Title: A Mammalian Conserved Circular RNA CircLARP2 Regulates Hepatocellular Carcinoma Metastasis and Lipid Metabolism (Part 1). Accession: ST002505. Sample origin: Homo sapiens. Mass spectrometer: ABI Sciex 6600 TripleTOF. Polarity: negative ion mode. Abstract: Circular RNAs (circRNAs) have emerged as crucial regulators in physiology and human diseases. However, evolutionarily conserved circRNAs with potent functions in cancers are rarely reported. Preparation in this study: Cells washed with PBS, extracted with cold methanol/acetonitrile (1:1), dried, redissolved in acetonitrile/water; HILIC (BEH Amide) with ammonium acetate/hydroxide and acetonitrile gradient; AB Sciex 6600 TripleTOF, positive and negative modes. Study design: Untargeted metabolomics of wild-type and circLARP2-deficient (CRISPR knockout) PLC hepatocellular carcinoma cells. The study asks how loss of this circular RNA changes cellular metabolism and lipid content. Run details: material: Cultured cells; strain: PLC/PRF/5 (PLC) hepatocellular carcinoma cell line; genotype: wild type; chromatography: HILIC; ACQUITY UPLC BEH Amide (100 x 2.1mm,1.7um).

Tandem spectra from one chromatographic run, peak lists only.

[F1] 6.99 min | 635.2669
- LARGE (>25%): 280.018	305.010	375.044	547.197	547.220	584.290	584.314	585.266	591.226	592.224

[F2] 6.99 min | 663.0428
- LARGE (>25%): 323.016	323.031	402.980	591.240	635.261	635.289	635.314

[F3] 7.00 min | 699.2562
- LARGE (>25%): 154.062	179.059	281.072	281.089	341.099	383.111	425.109	425.120	425.132	443.142

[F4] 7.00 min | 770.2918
- LARGE (>25%): 225.099
- MEDIUM (5-25%): 137.037	154.067	226.102	341.107	402.992	425.100	443.136	699.489

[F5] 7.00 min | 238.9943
- LARGE (>25%): 59.014	61.993	78.964	148.970	154.069	223.036
- MEDIUM (5-25%): 59.018	74.005	93.048	104.965

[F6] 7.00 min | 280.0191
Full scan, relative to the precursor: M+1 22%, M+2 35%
- LARGE (>25%): 78.959	152.996
- MEDIUM (5-25%): 74.021	96.968	104.036	115.006	118.048	160.958	162.977	192.989

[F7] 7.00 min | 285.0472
- LARGE (>25%): 74.025	128.032	130.052	223.009

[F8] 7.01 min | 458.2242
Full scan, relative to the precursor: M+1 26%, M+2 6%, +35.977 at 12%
- LARGE (>25%): 145.062	458.221
- MEDIUM (5-25%): 115.050	180.111	197.094	283.142	313.155	354.209	428.208	440.207

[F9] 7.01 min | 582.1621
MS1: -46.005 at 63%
- LARGE (>25%): 179.057	197.092	281.084	341.112	383.106	425.123	496.002	580.229
- MEDIUM (5-25%): 101.022	154.057

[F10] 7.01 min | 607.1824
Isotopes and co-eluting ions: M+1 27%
- LARGE (>25%): 61.989
- MEDIUM (5-25%): 341.112	383.117	425.138
- SMALL (<5%): 281.082

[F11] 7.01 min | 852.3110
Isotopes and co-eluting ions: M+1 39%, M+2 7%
- LARGE (>25%): 307.117	679.269	679.291	679.316
- MEDIUM (5-25%): 258.040	308.108	425.129	561.136	591.240	635.272

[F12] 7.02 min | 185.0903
- LARGE (>25%): 82.028	85.037	120.949	128.049
